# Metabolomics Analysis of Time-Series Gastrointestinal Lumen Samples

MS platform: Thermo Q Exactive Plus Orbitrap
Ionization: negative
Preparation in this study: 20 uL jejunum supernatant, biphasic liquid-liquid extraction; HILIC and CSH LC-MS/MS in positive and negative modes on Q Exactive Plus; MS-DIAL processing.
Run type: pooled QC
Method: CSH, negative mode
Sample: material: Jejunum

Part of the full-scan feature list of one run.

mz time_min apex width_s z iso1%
778.5926 11.72 1.6e5 6 - -
450.3133 11.73 2.3e5 5 - -
316.9773 11.73 2.0e5 3 - -
394.2617 11.73 1.9e5 3 - -
393.2948 11.74 7.9e5 31 - -
891.6769 11.74 2.7e5 5 - -
118.0283 11.74 2.4e5 5 - -
196.0238 11.74 1.8e5 5 - -
213.1357 11.74 1.8e5 11 - -
212.0992 11.75 2.6e5 4 - -
209.0033 11.76 9.3e5 136 1 7
359.1523 11.76 3.8e5 8 - -
198.0582 11.76 2.4e5 5 - -
136.9896 11.76 2.0e5 4 - -
213.0206 11.76 1.8e5 7 - -
231.9776 11.76 1.8e5 8 - -
333.2622 11.76 1.8e5 7 - -
166.0315 11.77 9.3e5 25 - -
298.1290 11.77 6.5e5 10 - -
236.9704 11.77 5.5e5 216 - -
269.0874 11.77 4.8e5 6 - -
126.0908 11.77 4.6e5 8 - -
274.1804 11.77 3.2e5 7 - -
129.0905 11.77 2.5e5 3 - -
372.2744 11.77 2.4e5 5 - -
417.3037 11.77 1.7e5 3 - -
143.0196 11.78 5.0e5 38 - -
465.3235 11.78 4.5e5 15 - -
186.0383 11.78 1.8e5 7 - -
535.3663 11.78 1.1e5 6 - -
344.9780 11.79 4.3e5 7 - -
366.9925 11.79 4.3e5 190 - -
212.0927 11.79 3.6e5 33 - -
135.0344 11.79 2.8e5 6 - -
262.9754 11.79 2.3e5 5 - -
341.1265 11.79 2.4e5 2 - -
212.9262 11.79 2.3e5 10 - -
240.1051 11.79 2.3e5 5 - -
358.9939 11.80 9.8e5 67 - -
352.2119 11.80 2.2e5 9 - -
272.0951 11.80 2.1e5 6 - -
287.1967 11.80 1.8e5 4 - -
276.9908 11.81 6.7e5 46 - -
174.9525 11.81 3.3e5 3 - -
224.0223 11.81 3.0e5 8 - -
383.1735 11.81 2.7e5 7 - -
225.1097 11.81 2.4e5 7 - -
209.0659 11.81 2.0e5 5 - -
212.0550 11.82 4.1e5 35 - -
141.0474 11.82 3.6e5 3 - -
256.0820 11.82 3.2e5 8 - -
300.1253 11.82 2.1e5 7 - -
435.3413 11.82 1.4e5 9 - -
239.0947 11.82 3.9e5 6 - -
363.2561 11.82 3.1e5 10 - -
227.2006 11.82 2.6e5 4 - -
316.1031 11.83 6.5e5 8 - -
215.0815 11.83 1.5e5 3 - -
235.9786 11.83 1.1e5 119 - -
449.3112 11.84 1.0e6 13 - -
140.9999 11.84 8.4e5 613 - -
819.6381 11.84 6.9e5 21 1 63
577.4130 11.84 6.4e5 10 - -
777.5909 11.84 5.4e5 7 1 43
705.5516 11.84 4.0e5 7 - -
157.0855 11.84 3.4e5 9 - -
141.0089 11.84 3.1e5 17 - -
417.3210 11.84 3.0e5 9 - -
445.3527 11.84 3.0e5 6 - -
533.4048 11.84 2.8e5 4 - -
137.0260 11.84 2.7e5 16 - -
892.6784 11.84 2.7e5 2 - -
417.3038 11.84 2.1e5 3 - -
316.9837 11.84 2.0e5 3 - -
126.3435 11.84 1.2e5 9 - -
331.2664 11.85 8.5e5 14 1 22
405.3028 11.85 2.8e5 5 - -
294.1783 11.85 2.8e5 2 - -
398.9853 11.85 2.7e5 2 - -
262.0201 11.85 2.4e5 2 - -
336.9092 11.85 1.9e5 3 - -
469.2643 11.85 4.4e5 17 - -
426.9320 11.85 1.8e5 6 - -
344.1345 11.86 3.3e5 14 - -
450.3137 11.86 2.4e5 6 - -
396.9296 11.86 2.0e5 3 - -
115.9192 11.86 1.7e5 3 - -
276.9421 11.87 2.7e5 10 - -
418.9117 11.87 1.5e5 6 - -
211.2264 11.88 2.3e5 11 - -
672.4139 11.88 2.2e5 6 - -
440.9476 11.88 2.1e5 5 - -
409.2435 11.88 2.0e5 5 - -
157.0105 11.88 2.0e5 3 - -
212.0474 11.88 1.8e5 1 - -
522.9505 11.88 1.7e5 4 - -
344.9294 11.89 1.3e5 7 - -
1001.8040 11.90 4.9e5 13 1 72
336.9632 11.90 2.2e5 12 - -
843.8881 11.90 1.7e5 2 - -
831.6572 11.90 1.4e5 5 - -
942.7860 11.91 2.4e5 7 - -
347.0101 11.91 2.1e5 7 - -
706.5543 11.91 1.8e5 2 - -
795.5933 11.91 1.7e5 8 1 52
508.9352 11.92 1.5e5 3 - -
212.9270 11.92 3.1e5 3 - -
316.9773 11.93 2.0e5 3 - -
364.9775 11.93 1.5e5 4 - -
508.3488 11.93 1.5e5 10 - -
977.7592 11.94 1.6e5 10 - -
358.9451 11.95 2.8e5 13 - -
212.1023 11.95 1.7e5 3 - -
320.9701 11.96 1.6e5 7 - -
287.1968 11.99 1.6e5 2 - -
271.9397 11.99 1.5e5 7 - -
212.1335 11.99 1.0e6 5 - -
210.9306 11.99 1.3e5 9 - -
942.7856 12.00 2.1e5 6 - -
194.9875 12.00 1.9e5 4 - -
176.9824 12.00 1.5e5 5 - -
416.9526 12.00 1.4e5 11 - -
933.7244 12.01 4.1e5 10 1 70
370.2427 12.01 3.6e5 29 - -
578.4152 12.01 2.5e5 10 - -
886.9396 12.01 1.9e5 5 - -
483.3266 12.02 2.5e5 10 - -
620.4622 12.02 2.4e5 9 - -
220.0191 12.02 1.6e5 7 - -
211.2258 12.04 2.5e5 5 - -
429.0128 12.04 1.7e5 5 - -
213.1336 12.04 1.6e5 3 - -
445.2201 12.06 2.5e5 15 - -
141.0221 12.06 2.3e5 5 - -
441.2794 12.06 1.6e5 6 - -
891.6772 12.06 3.8e5 13 - -
141.0474 12.06 2.9e5 3 - -
893.6790 12.06 1.7e5 5 - -
208.9334 12.06 1.4e5 6 - -
481.3292 12.07 6.9e5 31 - -
619.4602 12.07 6.1e5 24 - -
941.7838 12.07 3.4e5 3 - -
885.9356 12.07 2.7e5 5 - -
551.0307 12.07 2.6e5 13 - -
192.9572 12.07 2.5e5 3 - -
198.9743 12.07 2.2e5 8 - -
391.2579 12.07 2.1e5 19 - -
341.1264 12.07 1.9e5 3 - -
403.3054 12.07 1.7e5 3 - -
470.0314 12.07 1.5e5 7 - -
407.1864 12.07 1.5e5 7 - -
440.2853 12.07 1.3e5 11 - -
240.9687 12.08 1.7e5 6 - -
213.0140 12.09 1.6e5 2 - -
391.1514 12.09 1.3e5 9 - -
821.6400 12.09 2.4e5 11 - -
935.7261 12.09 2.0e5 11 - -
231.9778 12.09 1.8e5 3 - -
411.2864 12.09 1.5e5 4 - -
212.0550 12.11 3.6e5 8 - -
1014.8256 12.11 2.6e5 7 - -
1116.8928 12.12 7.3e5 13 - -
1073.8419 12.12 4.8e5 8 - -
212.0960 12.12 2.2e5 24 - -
212.0479 12.12 1.5e5 7 - -
508.9840 12.12 1.4e5 5 - -
759.6173 12.13 1.7e5 4 - -
927.9831 12.13 3.7e5 3 1 60
1057.8728 12.13 2.7e5 6 - -
135.0344 12.13 2.5e5 18 - -
482.3317 12.13 2.3e5 14 - -
1049.7987 12.13 1.5e5 5 - -
873.7036 12.13 1.5e5 10 - -
388.2696 12.13 1.4e5 3 - -
1115.8906 12.14 7.7e5 16 - -
1055.8685 12.14 4.8e5 15 - -
1117.8935 12.14 4.5e5 12 1 47
1074.8455 12.14 4.4e5 12 1 52
1013.8219 12.14 3.8e5 6 - -
508.3739 12.14 2.0e5 3 - -
141.0201 12.14 1.9e5 4 - -
141.0217 12.16 2.3e5 6 - -
336.9634 12.16 1.5e5 4 - -
1092.8489 12.17 1.7e5 9 1 50
282.2509 12.17 1.7e5 7 - -
212.1276 12.18 1.1e6 4 - -
497.0009 12.19 1.5e5 3 - -
286.0352 12.20 1.5e5 3 - -
213.0204 12.20 1.5e5 16 - -
391.1444 12.20 1.5e5 3 - -
426.9811 12.20 1.5e5 4 - -
155.0698 12.20 1.3e5 9 - -
371.2357 12.20 1.3e5 6 - -
970.0289 12.21 2.1e5 3 - -
350.9621 12.21 1.5e5 4 - -
1056.8724 12.21 3.8e5 17 - -
379.2671 12.22 3.9e5 34 - -
141.0474 12.22 2.4e5 5 - -
185.1169 12.22 1.5e5 6 - -
208.9489 12.22 1.4e5 2 - -
368.2460 12.23 7.5e5 48 - -
333.2621 12.23 3.6e5 6 - -
129.0905 12.23 3.0e5 13 - -
971.0318 12.23 2.7e5 3 - -
394.2618 12.23 2.4e5 4 - -
287.1969 12.23 1.7e5 11 - -
391.4323 12.23 1.7e5 8 - -
1329.0874 12.23 1.6e5 4 - -
210.0585 12.25 2.9e5 34 - -
821.6380 12.26 1.2e5 4 - -
1371.1343 12.27 2.2e5 8 1 68
239.0889 12.27 1.3e5 5 - -
140.9855 12.27 2.7e5 15 - -
1012.0761 12.28 2.2e5 3 - -
1256.0460 12.28 1.5e5 5 - -
213.1354 12.29 1.6e5 8 - -
357.2826 12.30 2.0e5 4 - -
416.9521 12.30 1.4e5 5 - -
522.9996 12.30 1.4e5 5 - -
304.2078 12.30 1.3e5 7 - -
146.0233 12.31 1.5e5 3 - -
212.1335 12.32 1.1e6 8 - -
1054.1230 12.32 1.4e5 4 - -
328.1675 12.33 1.6e5 5 - -
121.0279 12.34 4.0e5 40 - -
391.1439 12.34 1.1e5 14 - -
213.0143 12.34 1.7e5 6 - -
139.0055 12.35 1.0e6 27 - -
284.2667 12.35 7.6e5 41 - -
394.2856 12.35 7.4e5 43 - -
196.0239 12.35 2.1e5 21 - -
423.2755 12.35 1.8e5 6 - -
215.0088 12.35 1.4e5 9 - -
1370.1314 12.36 2.3e5 5 - -
370.2584 12.36 2.0e5 3 - -
184.0966 12.36 2.0e5 8 - -
141.0089 12.36 1.9e5 19 - -
163.1115 12.36 1.9e5 5 - -
119.9454 12.36 1.6e5 6 - -
1096.1700 12.36 1.5e5 3 - -
256.2354 12.37 7.6e5 44 - -
157.0855 12.37 4.7e5 38 - -
118.0283 12.37 3.0e5 28 - -
389.2898 12.37 2.6e5 9 - -
233.1537 12.37 1.9e5 2 - -
417.3042 12.37 1.6e5 7 - -
383.1735 12.37 1.5e5 5 - -
349.0400 12.38 1.4e5 3 - -
291.0429 12.38 1.9e5 3 - -
232.1695 12.38 1.8e5 4 - -
168.0288 12.38 1.2e5 7 - -
348.2301 12.39 2.4e5 5 - -
211.2265 12.39 2.2e5 7 - -
269.2479 12.39 1.6e5 15 - -
115.0749 12.40 1.7e5 9 - -
239.1259 12.41 2.0e5 7 - -
240.1596 12.41 1.7e5 14 - -
364.2250 12.41 1.4e5 8 - -
212.9314 12.41 1.2e5 4 - -
212.0551 12.42 2.6e5 15 - -
435.3305 12.42 2.2e5 10 - -
242.1751 12.42 1.6e5 7 - -
158.1253 12.42 1.5e5 6 - -
116.9270 12.42 1.3e5 3 - -
126.0909 12.43 5.4e5 31 - -
483.3263 12.43 2.4e5 6 - -
221.1536 12.43 2.2e5 8 - -
393.1706 12.43 1.6e5 11 - -
349.0402 12.44 1.6e5 2 - -
141.0212 12.45 2.1e5 12 - -
212.0208 12.45 8.5e5 5 1 11
312.1712 12.45 2.1e5 4 - -
425.3375 12.45 2.0e5 16 - -
409.3050 12.45 1.3e5 30 - -
439.2826 12.46 3.5e5 31 - -
274.1805 12.46 3.4e5 27 - -
375.1778 12.46 2.7e5 12 - -
326.1867 12.46 2.0e5 13 - -
282.2510 12.46 1.6e5 3 - -
371.2357 12.46 1.3e5 4 - -
135.0344 12.47 2.2e5 6 - -
186.1123 12.48 7.3e5 37 - -
280.9777 12.48 5.0e5 40 - -
171.1377 12.48 4.0e5 33 - -
417.3211 12.48 3.6e5 37 - -
238.9471 12.48 2.0e5 7 - -
441.2796 12.48 2.0e5 6 - -
297.2425 12.48 1.8e5 7 - -
273.1812 12.48 1.3e5 7 - -
297.1521 12.49 4.4e5 25 - -
227.2007 12.49 3.0e5 30 - -
290.1753 12.49 2.7e5 33 - -
287.9682 12.49 2.2e5 11 - -
282.9748 12.49 2.1e5 4 - -
265.1471 12.49 1.7e5 8 - -
287.1138 12.49 1.7e5 4 - -
144.1096 12.49 2.7e5 17 - -
352.2119 12.49 2.7e5 30 1 26
181.0527 12.49 1.5e5 6 - -
235.1206 12.49 1.5e5 12 - -
234.1336 12.50 1.4e5 3 - -
197.0784 12.50 1.3e5 3 - -
325.1833 12.51 1.0e6 35 - -
356.2797 12.51 4.6e5 31 - -
372.2744 12.51 3.8e5 31 1 36
411.2867 12.51 3.4e5 14 - -
143.9899 12.51 2.4e5 11 - -
236.1043 12.51 1.6e5 7 - -
447.2689 12.51 1.5e5 4 - -
332.2353 12.51 1.5e5 7 - -
160.0964 12.51 1.4e5 9 - -
132.0552 12.51 1.3e5 4 - -
135.0437 12.51 1.2e5 11 - -
213.1487 12.51 1.1e5 11 - -
409.2901 12.52 9.2e5 17 - -
365.2661 12.52 4.9e5 43 1 16
129.0905 12.52 4.1e5 24 - -
270.9418 12.52 3.7e5 25 - -
294.1785 12.52 3.5e5 29 - -
339.1990 12.52 2.6e5 3 - -
416.9525 12.52 1.9e5 2 - -
324.0182 12.52 1.8e5 17 - -
440.2847 12.52 1.6e5 2 - -
547.4202 12.52 1.5e5 3 - -
241.2165 12.52 1.4e5 3 - -
287.1856 12.52 1.4e5 3 - -
322.9659 12.52 1.4e5 6 - -
347.0103 12.52 1.4e5 5 - -
187.0961 12.52 1.3e5 20 - -
123.0106 12.53 2.5e5 21 - -
268.1159 12.53 1.6e5 10 - -
241.1056 12.53 1.6e5 4 - -
179.0732 12.53 1.3e5 8 - -
141.0089 12.53 2.1e5 7 - -
373.3132 12.53 1.3e5 17 - -
185.1535 12.53 1.3e5 12 - -
354.2641 12.54 1.5e5 4 - -
226.1438 12.54 1.4e5 15 - -
139.0055 12.55 1.1e6 4 - -
171.1013 12.55 6.0e5 44 - -
159.1012 12.55 4.8e5 34 - -
118.9680 12.55 3.3e5 39 - -
172.0965 12.55 3.2e5 30 - -
199.1692 12.55 2.6e5 25 - -
211.2265 12.55 2.1e5 7 - -
135.0344 12.55 2.1e5 6 - -
212.0516 12.55 1.5e5 10 - -
239.0948 12.56 1.1e6 25 - -
263.9491 12.56 4.0e5 23 - -
225.1096 12.56 3.8e5 30 - -
338.9363 12.56 1.9e5 10 - -
151.0386 12.56 1.9e5 4 - -
139.0055 12.57 8.1e5 6 - -
265.9461 12.57 1.4e5 18 - -
201.0243 12.57 1.3e5 7 - -
320.9702 12.57 1.3e5 3 - -
116.9709 12.58 7.4e5 47 - -
322.0212 12.58 4.7e5 25 - -
337.2351 12.58 4.1e5 42 1 16
410.2929 12.58 2.9e5 10 - -
364.9776 12.58 2.5e5 6 - -
420.9393 12.58 1.6e5 8 - -
461.3655 12.58 1.6e5 8 - -
141.0219 12.59 2.2e5 6 - -
174.1122 12.59 1.9e5 14 - -
262.0664 12.59 1.2e5 3 - -
129.0542 12.59 2.7e5 8 - -
241.0186 12.59 1.3e5 9 - -
203.0314 12.59 1.3e5 16 - -
306.9546 12.59 1.3e5 14 - -
212.0201 12.60 1.1e6 2 - -
255.1529 12.60 2.1e5 6 - -
138.0181 12.61 1.5e5 6 - -
198.0467 12.61 1.4e5 6 - -
419.2385 12.62 1.8e5 2 - -
366.0072 12.62 1.6e5 4 - -
137.0342 12.62 1.3e5 8 - -
200.1278 12.62 1.3e5 3 - -
211.0944 12.62 1.1e5 4 - -
136.9896 12.63 2.8e5 15 - -
137.0260 12.63 1.9e5 7 - -
286.0353 12.63 1.8e5 5 - -
287.1138 12.63 1.6e5 8 - -
307.0266 12.63 1.3e5 4 - -
272.9390 12.63 1.3e5 12 - -
143.0698 12.64 2.0e5 3 - -
348.9650 12.65 3.7e5 29 - -
131.0698 12.65 1.7e5 6 - -
212.0478 12.65 1.7e5 4 - -
350.9621 12.65 1.7e5 2 - -
383.1736 12.65 1.6e5 5 - -
173.1169 12.66 4.6e5 18 - -
266.9624 12.66 2.9e5 5 - -
369.9962 12.66 2.3e5 9 - -
370.0326 12.66 1.7e5 4 - -
304.9950 12.66 1.5e5 10 - -
458.9407 12.66 1.4e5 4 - -
550.9713 12.66 1.2e5 3 - -
286.1108 12.66 9.3e5 28 - -
416.9525 12.66 2.5e5 5 - -
